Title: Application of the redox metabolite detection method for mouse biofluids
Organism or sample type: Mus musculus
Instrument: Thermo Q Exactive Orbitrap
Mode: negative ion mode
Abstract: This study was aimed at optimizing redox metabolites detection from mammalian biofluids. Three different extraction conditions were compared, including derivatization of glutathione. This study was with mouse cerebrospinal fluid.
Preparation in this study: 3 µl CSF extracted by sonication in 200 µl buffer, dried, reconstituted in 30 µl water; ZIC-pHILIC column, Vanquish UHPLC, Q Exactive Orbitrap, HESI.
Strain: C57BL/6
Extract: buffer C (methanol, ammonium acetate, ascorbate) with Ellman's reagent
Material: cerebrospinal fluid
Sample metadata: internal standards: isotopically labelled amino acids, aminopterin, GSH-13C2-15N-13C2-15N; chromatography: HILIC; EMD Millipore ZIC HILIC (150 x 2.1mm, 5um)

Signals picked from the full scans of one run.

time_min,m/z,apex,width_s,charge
4.00,394.918,1.8e6,6,-
4.00,230.002,1.6e6,6,-
4.00,395.017,1.2e6,6,-
4.01,258.001,1.2e7,5,-
4.01,258.006,8.3e6,4,-
4.01,395.001,3.3e6,27,-
4.01,395.010,2.4e6,6,-
4.02,257.994,2.6e7,7,1
4.02,159.986,1.9e6,20,-
4.02,215.988,1.8e6,13,-
4.04,110.992,4.4e7,25,-
4.04,152.997,1.6e6,6,-
4.04,307.005,1.5e6,4,-
4.04,395.997,1.2e6,6,-
4.07,153.989,1.7e6,20,-
4.07,198.987,1.2e6,10,-
4.09,122.992,5.9e7,22,-
4.09,259.971,6.2e6,4,-
4.09,259.964,2.7e6,6,-
4.09,206.991,2.3e6,10,-
4.09,207.983,2.2e6,10,-
4.09,259.004,1.7e6,13,-
4.09,176.985,1.5e6,15,-
4.09,140.051,1.4e6,7,-
4.12,185.969,3.5e6,37,-
4.12,257.870,3.4e6,6,-
4.12,123.999,3.0e6,13,-
4.12,228.008,2.5e6,15,-
4.12,141.985,2.0e6,6,-
4.12,202.014,1.9e6,12,-
4.12,257.932,1.8e6,4,-
4.14,110.991,5.4e7,7,-
4.14,189.992,2.1e6,22,-
4.14,176.018,1.4e6,18,-
4.14,78.906,1.3e6,26,-
4.17,394.993,8.4e6,39,-
4.17,151.982,4.7e6,35,-
4.17,234.970,3.4e6,7,-
4.17,241.975,2.5e6,6,-
4.17,258.018,2.4e6,12,-
4.17,286.972,1.9e6,4,-
4.17,201.997,1.4e6,10,-
4.19,791.947,4.5e7,45,-
4.19,174.002,4.4e6,32,-
4.19,140.990,2.3e6,25,-
4.19,87.996,1.4e6,13,-
4.21,201.002,4.6e6,39,-
4.21,398.967,2.9e6,10,-
4.21,394.931,2.7e6,16,-
4.21,153.988,2.4e6,7,-
4.21,395.008,1.5e6,4,-
4.21,353.975,1.4e6,4,-
4.24,139.990,3.5e7,41,-
4.24,227.005,2.6e7,39,-
4.24,257.971,2.4e7,31,-
4.24,153.993,1.8e7,22,-
4.24,154.985,1.4e7,50,-
4.24,203.995,1.1e7,38,-
4.24,201.021,4.2e6,35,-
4.24,164.989,4.0e6,28,-
4.24,212.018,3.6e6,35,-
4.24,205.975,3.3e6,31,-
4.24,200.014,2.7e6,42,-
4.26,110.991,5.5e7,7,1
4.26,107.992,1.6e7,48,-
4.26,204.979,9.3e6,44,-
4.26,216.979,8.0e6,37,-
4.26,217.987,7.2e6,44,-
4.26,257.959,6.9e6,11,-
4.26,123.995,5.6e6,37,-
4.26,198.002,4.0e6,39,-
4.26,106.996,3.5e6,41,-
4.29,350.976,1.0e8,41,1
4.29,232.974,2.5e7,39,-
4.29,233.982,1.1e7,35,-
4.29,171.988,7.7e6,38,-
4.29,229.959,4.3e6,15,-
4.29,259.963,2.7e6,7,-
4.29,301.012,2.3e6,18,-
4.29,321.985,2.2e6,6,-
4.29,261.990,1.9e6,9,-
4.29,151.994,1.8e6,15,-
4.29,262.977,1.6e6,13,-
4.29,231.995,1.5e6,4,-
4.31,153.997,1.6e8,44,1
4.31,169.992,1.4e8,44,-
4.31,790.944,1.3e8,37,-
4.31,792.942,2.7e7,38,1
4.31,151.981,5.5e6,13,-
4.31,162.002,5.5e6,41,-
4.31,276.988,5.1e6,32,-
4.31,177.979,4.9e6,35,-
4.31,201.992,4.7e6,26,-
4.31,87.885,4.0e6,37,-
4.31,257.936,3.7e6,11,-
4.31,87.884,3.1e6,37,-
4.31,98.743,2.4e6,45,-
4.31,141.985,2.4e6,18,-
4.31,159.985,2.2e6,19,-
4.31,426.937,1.8e6,4,-
4.33,260.993,1.6e7,45,-
4.34,394.967,1.4e9,45,1
4.34,306.986,2.5e8,42,1
4.34,138.020,2.2e7,35,1
4.34,199.983,7.3e6,29,-
4.34,135.987,6.8e6,51,-
4.34,184.023,3.4e6,18,-
4.34,189.980,2.9e6,34,-
4.34,398.957,2.2e6,22,-
4.34,199.991,1.5e6,6,-
4.34,78.906,1.3e6,16,-
4.34,174.018,1.3e6,6,-
4.36,261.509,1.4e6,29,-
4.36,257.982,4.2e9,41,1
4.36,229.987,4.4e8,39,1
4.36,152.990,2.9e8,50,-
4.36,273.977,8.1e7,41,1
4.36,275.980,8.1e7,41,1
4.36,122.991,6.9e7,22,-
4.36,261.981,2.9e7,38,1
4.36,242.982,2.2e7,41,1
4.36,205.987,1.7e7,39,-
4.36,124.994,1.3e7,44,-
4.36,170.995,1.2e7,38,-
4.36,198.991,1.1e7,44,-
4.36,244.974,9.5e6,38,-
4.36,256.974,4.3e6,22,-
4.36,214.988,4.3e6,35,-
4.36,123.987,3.8e6,39,-
4.36,212.984,3.4e6,13,-
4.36,168.046,2.8e6,22,-
4.36,197.481,2.6e6,15,-
4.36,262.989,2.3e6,15,-
4.36,228.996,2.2e6,7,-
4.36,286.972,2.0e6,9,-
4.38,303.975,6.2e7,39,-
4.38,261.517,2.1e6,41,-
4.38,138.986,5.4e8,41,-
4.38,200.018,3.3e7,41,-
4.38,199.010,2.2e7,42,-
4.38,352.972,9.4e6,30,1
4.38,171.015,6.2e6,42,-
4.38,175.010,5.9e6,42,-
4.38,228.979,4.6e6,7,-
4.38,124.987,3.8e6,34,-
4.38,123.999,3.1e6,12,-
4.38,229.016,2.7e6,9,-
4.38,176.018,2.4e6,12,-
4.38,305.979,2.1e6,15,-
4.38,233.977,2.0e6,10,-
4.38,352.981,1.7e6,26,-
4.41,197.987,1.3e8,42,-
4.41,257.996,2.9e7,31,-
4.41,140.982,2.7e7,28,-
4.41,213.992,2.2e7,39,1
4.41,153.993,1.8e7,10,-
4.41,172.023,1.5e7,35,-
4.41,261.973,8.7e6,19,-
4.41,215.995,8.0e6,41,-
4.41,245.983,6.0e6,37,-
4.41,305.971,6.0e6,38,-
4.41,134.007,4.6e6,26,-
4.41,168.985,4.2e6,50,-
4.41,257.872,4.1e6,14,-
4.41,277.995,3.2e6,11,-
4.41,202.987,3.1e6,32,-
4.41,153.989,3.1e6,12,-
4.41,94.996,2.4e6,35,-
4.41,206.990,2.3e6,15,-
4.41,234.985,2.1e6,9,-
4.41,189.992,1.6e6,6,-
4.41,227.000,1.4e6,3,-
4.43,304.979,9.5e6,33,-
4.43,225.997,4.6e6,20,-
4.43,196.979,3.3e7,45,-
4.43,230.982,1.0e7,34,-
4.43,139.986,4.8e6,32,-
4.43,394.931,2.8e6,6,-
4.43,188.984,2.3e6,7,-
4.43,395.001,2.3e6,7,-
4.43,207.983,2.1e6,15,-
4.43,82.996,1.6e6,9,-
4.46,232.986,5.8e6,29,-
4.46,232.994,4.9e6,30,-
4.46,226.009,3.7e6,10,-
4.46,229.975,3.0e6,5,-
4.46,258.030,2.6e6,19,-
4.48,258.091,2.4e6,8,-
4.48,153.989,1.8e6,4,-
4.48,381.982,1.6e6,11,-
4.48,291.975,1.4e6,9,-
4.53,382.966,2.2e6,8,-
4.53,812.924,1.4e6,24,-
4.56,184.961,2.1e6,31,-
4.56,350.010,1.6e6,16,-
4.56,259.018,1.5e6,16,1
4.60,219.176,2.0e6,138,-
4.60,154.985,1.3e6,21,-
4.73,228.013,3.0e7,32,-
4.73,94.981,3.1e6,6,-
4.73,230.009,1.3e6,28,1
4.73,281.249,1.2e6,77,-
4.75,272.003,1.2e7,30,1
4.78,138.020,2.5e6,9,-
4.78,129.020,2.0e6,21,-
4.82,275.014,2.1e7,37,1
4.82,362.994,2.0e7,37,1
4.82,198.015,8.2e6,32,-
4.82,758.972,4.6e6,38,1
4.82,229.016,4.1e6,30,-
4.82,269.039,2.3e6,34,1
4.82,245.016,2.3e6,31,-
4.85,94.981,3.1e6,6,-
4.87,138.986,4.0e7,9,-
4.87,426.939,4.5e6,6,-
4.87,394.987,2.3e6,5,-
4.87,178.992,2.2e6,26,-
4.92,394.947,3.9e6,3,-
4.92,257.997,3.8e6,3,1
4.92,257.971,3.4e6,6,-
4.92,94.981,3.3e6,10,-
4.92,394.994,3.2e6,3,1
4.92,258.000,1.8e6,3,-
4.92,395.000,1.6e6,7,-
5.00,110.991,3.7e6,7,-
5.00,138.020,2.3e6,30,-
5.00,129.020,2.0e6,7,-
5.05,122.991,5.3e6,12,-
5.07,138.986,3.5e7,12,-
5.07,89.025,2.3e6,6,-
5.07,140.982,1.5e6,16,-
5.07,257.993,1.5e6,4,-
5.09,94.981,3.1e6,13,-
5.14,394.946,3.0e6,3,-
5.14,257.968,1.7e6,6,-
5.22,122.991,2.2e6,15,-
5.24,89.025,1.6e7,9,-
5.29,129.020,2.5e6,13,-
5.29,110.991,1.7e6,10,-
5.39,89.025,1.7e7,7,1
5.46,94.981,2.5e6,6,-
5.56,89.025,1.5e7,9,-
5.59,394.967,3.7e8,3,1
5.59,257.983,1.7e8,3,1
5.59,306.987,3.6e7,3,1
5.59,790.945,3.3e7,6,1
5.59,153.997,2.4e7,10,-
5.59,229.988,1.7e7,3,1
5.59,152.990,1.3e7,10,-
5.59,169.992,9.0e6,10,-
5.59,426.939,6.9e6,3,1
5.59,350.977,4.5e6,3,1
5.59,275.981,3.4e6,3,-
5.59,273.978,3.3e6,3,1
5.59,260.994,3.2e6,3,1
5.59,110.991,2.9e6,7,-
5.59,122.991,2.8e6,10,-
5.59,303.976,2.5e6,3,1
5.59,138.020,1.7e6,13,-
5.59,276.989,1.5e6,3,-
5.59,261.981,1.4e6,3,-
5.59,135.971,1.4e6,21,-
5.59,155.993,1.3e6,6,1
5.59,232.975,1.3e6,3,-
5.64,129.020,2.8e6,10,-
5.74,89.025,1.3e7,4,-
5.81,89.025,1.1e7,7,-
5.83,129.020,4.7e6,10,-
5.96,89.025,5.6e6,12,-
5.98,153.997,1.0e7,15,-
5.98,138.986,4.1e6,15,-
5.98,426.939,3.5e6,7,1
5.98,152.989,2.8e6,15,-
5.98,169.992,2.4e6,15,-
6.06,99.009,1.5e6,7,-
6.08,85.030,1.3e6,7,1
6.11,112.988,1.5e6,7,-
6.13,129.020,1.1e7,18,-
6.13,147.031,3.0e6,15,1
6.13,111.009,2.2e6,13,1
6.13,190.037,2.0e6,40,-
6.13,99.009,1.7e6,4,-
6.15,347.028,1.2e6,28,-
6.16,191.021,6.6e6,19,-
6.16,173.010,5.1e6,16,-
6.16,233.032,2.8e6,25,-
6.16,142.999,2.1e6,7,1
6.16,394.990,1.6e6,6,1
6.18,306.988,1.0e7,6,1
6.18,153.998,8.0e6,12,1
6.18,426.941,3.2e6,4,1
6.18,397.967,1.7e6,6,1
6.18,394.996,1.6e6,4,1
6.21,111.010,2.3e6,6,-
6.23,112.989,1.6e6,13,1
6.31,364.994,4.7e7,7,1
6.31,274.002,7.4e6,7,1
6.31,173.010,4.2e6,12,-
6.31,128.036,2.9e6,7,1
6.31,391.036,2.8e6,33,-
6.31,230.012,2.3e6,6,1
6.31,124.000,1.5e6,9,1
6.31,321.004,1.4e6,7,1
6.31,378.990,1.3e6,5,1
6.33,129.020,1.1e7,7,1
6.33,147.031,3.4e6,7,-
6.33,99.009,1.7e6,7,-
6.36,94.981,1.5e6,7,-
6.38,191.021,8.1e6,33,1
6.43,124.992,1.1e7,7,1
6.45,520.966,2.0e6,6,1
6.46,394.968,8.7e7,3,1
6.46,257.983,2.7e7,3,1
6.46,197.988,7.6e6,57,-
6.46,306.987,7.2e6,3,1
6.46,138.987,3.6e6,4,1
6.46,152.990,3.4e6,6,-
6.46,790.947,2.8e6,6,1
6.46,229.988,2.7e6,3,1
6.46,169.993,2.2e6,6,-
6.46,426.940,1.6e6,6,1
6.48,111.009,1.6e6,12,-
6.61,394.968,2.9e7,6,1
6.61,257.983,5.3e6,6,1
6.61,306.987,2.3e6,6,1
6.73,394.968,1.4e8,3,1
6.73,257.983,4.2e7,3,1
6.73,306.987,1.5e7,3,1
6.73,153.998,1.0e7,6,1
6.73,229.988,3.6e6,3,1
6.73,426.940,3.6e6,3,1
6.73,94.981,3.0e6,11,-
6.73,169.993,2.5e6,6,-
6.73,152.990,1.8e6,6,1
6.73,260.994,1.2e6,3,1
6.83,394.970,2.1e8,4,1
6.83,257.985,5.9e7,4,1
6.83,306.989,2.0e7,4,1
6.83,790.952,9.2e6,4,-
6.83,138.988,8.1e6,4,-
6.83,229.989,6.0e6,3,1
6.83,426.943,3.5e6,4,1
6.83,792.950,2.0e6,4,-
6.83,350.980,2.0e6,3,1
6.83,178.994,1.6e6,6,-
6.83,260.995,1.4e6,3,1
6.83,110.992,1.2e6,4,-
6.86,191.022,4.3e6,50,-
6.86,333.023,1.3e6,13,-
6.86,255.236,1.3e6,110,-
6.88,129.021,5.0e6,14,-
6.91,94.982,2.7e6,7,-
6.96,394.970,1.5e8,3,1
6.96,257.984,3.6e7,3,1
6.96,306.989,1.2e7,3,1
6.96,790.950,8.3e6,6,1
6.96,138.987,4.4e6,6,-
6.96,426.942,4.1e6,3,1
6.96,152.991,3.7e6,6,-
6.96,229.989,3.5e6,3,1
6.96,169.994,2.5e6,6,1
6.96,260.995,1.2e6,3,-
7.01,94.982,2.8e6,12,-
7.06,394.972,3.7e7,3,1
7.06,257.986,5.0e6,3,1
7.06,306.990,3.0e6,3,1
7.06,790.955,1.4e6,6,1
7.06,426.944,1.3e6,3,1
7.21,147.031,2.2e6,21,-
7.28,94.982,2.9e6,9,-
7.31,105.020,3.6e6,5,-
7.35,394.968,1.5e7,6,1
7.35,306.988,1.3e6,5,1
7.36,129.020,3.1e6,9,-
7.43,365.996,9.7e6,20,1
7.43,94.981,2.9e6,8,-
7.48,394.969,8.6e7,3,1
7.48,257.984,1.1e7,3,1
7.48,306.988,6.9e6,3,1
7.48,426.941,2.0e6,3,1
7.48,790.949,3.5e6,4,1
7.48,152.990,1.7e6,6,-
7.48,169.993,1.4e6,6,-
7.56,94.981,2.7e6,4,-
7.58,394.968,1.6e8,3,1
7.58,257.983,3.7e7,3,1
7.58,306.987,1.5e7,3,1
7.58,153.998,1.3e7,6,1
7.58,197.989,1.1e7,51,-
7.58,790.947,7.7e6,4,1
7.58,138.987,5.0e6,4,-
7.58,426.940,4.4e6,3,1
7.58,229.988,3.7e6,3,-
7.58,152.990,3.7e6,6,-
7.58,169.993,3.2e6,6,-
7.58,260.995,1.5e6,3,1
7.58,350.978,1.3e6,3,1
7.61,129.020,2.5e6,8,-
7.63,94.981,2.8e6,6,-
7.73,219.178,1.7e6,56,-
